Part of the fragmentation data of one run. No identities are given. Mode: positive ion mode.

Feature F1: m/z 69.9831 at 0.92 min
60.9656   100; 60.9963   4; 69.9812   39

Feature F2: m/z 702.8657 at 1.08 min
90.9768   18; 158.9632   14; 159.9668   3; 226.9514   100; 294.9411   8; 362.9276   28; 430.9112   13; 498.8993   4

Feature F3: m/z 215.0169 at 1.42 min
96.9221   19; 215.0195   100

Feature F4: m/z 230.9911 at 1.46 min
80.9458   51; 118.0841   100; 212.9762   43; 213.1701   20

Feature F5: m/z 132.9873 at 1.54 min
61.0391   19; 61.0679   1; 61.0815   1; 68.9897   1; 90.0659   1; 101.0074   4; 114.9915   4; 115.0707   1; 116.1324   4; 132.9873   100

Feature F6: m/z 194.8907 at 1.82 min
80.9497   12; 80.9641   2; 132.1001   9; 135.0021   14; 159.0158   15; 176.1593   6; 176.9387   5; 177.0175   9; 178.9417   11; 194.8901   100

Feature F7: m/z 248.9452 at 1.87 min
135.0003   5; 157.0316   3; 176.9997   6; 189.0566   1; 202.9391   3; 203.0136   6; 203.0426   15; 212.9762   3; 230.9910   2; 248.9457   100

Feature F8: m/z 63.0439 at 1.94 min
62.9625   100; 62.9817   48; 63.0140   1; 63.0257   1; 63.3690   1

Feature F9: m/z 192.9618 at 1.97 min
80.9477   8; 128.9456   3; 129.0166   3; 135.0037   80; 157.1402   2; 161.0023   9; 174.9904   23; 175.0240   5; 192.9619   100

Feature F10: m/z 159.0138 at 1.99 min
56.9653   19; 68.9700   33; 68.9810   49; 69.0187   41; 86.9949   18; 96.9968   16; 113.0084   100; 118.9189   20; 128.9868   22; 136.9308   54

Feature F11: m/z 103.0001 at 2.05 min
84.9595   100; 103.0011   28

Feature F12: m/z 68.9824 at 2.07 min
68.9822   100; 69.0318   38; 69.0422   49; 69.0678   21; 69.2291   4

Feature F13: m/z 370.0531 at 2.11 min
80.9494   18; 119.0099   28; 120.9654   52; 136.0611   14; 147.1178   12; 158.0438   100; 164.9294   18; 235.0002   9; 250.0961   20; 370.0545   14

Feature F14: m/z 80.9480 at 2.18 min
63.0156   1; 64.9973   2; 80.9478   100

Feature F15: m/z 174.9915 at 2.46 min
56.9639   7; 111.0462   12; 128.9861   24; 129.0179   28; 138.8772   8; 139.0029   31; 147.0276   34; 156.9386   10; 157.0147   37; 174.9913   100

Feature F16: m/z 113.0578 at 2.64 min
62.9461   100; 62.9836   14; 76.9281   46; 76.9646   27; 76.9727   11; 77.0004   83; 77.0364   4; 101.9615   61

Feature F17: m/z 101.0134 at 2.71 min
55.0173   67; 55.0539   3; 56.9659   7; 68.9826   100; 72.9384   5; 73.0283   80; 80.9747   6; 96.9874   2

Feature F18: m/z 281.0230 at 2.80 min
62.9816   15; 134.9901   10; 135.0051   36; 162.9034   11; 162.9991   100; 182.9886   10; 190.9455   10; 217.0100   14; 245.0047   10; 262.9472   10

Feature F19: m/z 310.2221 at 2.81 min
136.9271   16; 156.1370   28; 164.9266   19; 174.1492   100; 175.1483   18; 210.0389   17; 238.8558   15; 261.0164   18; 292.2127   26; 310.2240   29

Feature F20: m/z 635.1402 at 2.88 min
80.9472   9; 221.0480   10; 279.0629   14; 362.0454   15; 377.0540   29; 403.0653   8; 431.0596   9; 506.0988   98; 617.1308   15; 635.1393   100

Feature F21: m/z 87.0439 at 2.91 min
55.9565   4; 56.0458   3; 58.0643   10; 58.9543   19; 68.9816   100; 80.9244   5; 87.0475   4

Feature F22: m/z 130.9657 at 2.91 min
70.9805   8; 84.9601   100; 86.0974   18; 86.9734   6; 112.9712   4; 130.9663   26

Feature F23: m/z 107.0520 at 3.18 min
57.9332   5; 59.0065   35; 59.0310   60; 74.9314   92; 75.0019   42; 75.0262   100; 77.0183   4; 88.9509   7; 89.0198   23; 89.0429   57

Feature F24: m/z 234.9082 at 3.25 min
67.0568   27; 180.9176   7; 189.0077   26; 189.0453   26; 196.8710   14; 214.9451   12; 216.9035   11; 216.9372   32; 218.9924   19; 234.9085   100

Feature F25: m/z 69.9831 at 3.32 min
55.9931   75; 69.9805   100

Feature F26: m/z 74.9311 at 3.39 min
58.9602   6; 74.9314   100

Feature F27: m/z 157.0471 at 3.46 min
84.9617   37; 92.8988   41; 95.0101   34; 110.9778   12; 115.0872   91; 138.9385   100

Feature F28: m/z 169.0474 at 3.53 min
55.0514   4; 104.9406   4; 106.9619   6; 108.9692   7; 116.9346   4; 118.9198   25; 119.0084   7; 136.9316   100; 150.9648   4; 151.0323   11

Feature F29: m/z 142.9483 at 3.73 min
73.0766   9; 74.9294   49; 75.0017   19; 82.9437   11; 83.0107   100; 113.0850   4; 124.9355   14; 124.9925   4; 134.9414   54; 136.9308   76

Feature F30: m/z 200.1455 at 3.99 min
58.0629   17; 86.9654   13; 98.0934   11; 100.0549   11; 122.9455   12; 136.9305   55; 142.1036   50; 156.1380   13; 182.1349   67; 200.1453   100

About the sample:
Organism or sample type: Mus musculus
Acquired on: 6545 Q-TOF LC/MS
Preparation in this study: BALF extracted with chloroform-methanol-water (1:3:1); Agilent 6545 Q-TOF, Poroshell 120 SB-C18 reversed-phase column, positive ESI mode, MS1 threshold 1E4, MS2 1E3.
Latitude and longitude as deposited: 40.00 N, 83.02 W
Extract: chloroform-methanol-water (1:3:1)
Health: ARDS
Material: bronchoalveolar lavage fluid
Treatment: ARDS, engineered EVs (IL10)
Study: Untargeted metabolomics of mice BALF (treatment of ARDS with EVs) (POS mode 1E4 1E3)
Repository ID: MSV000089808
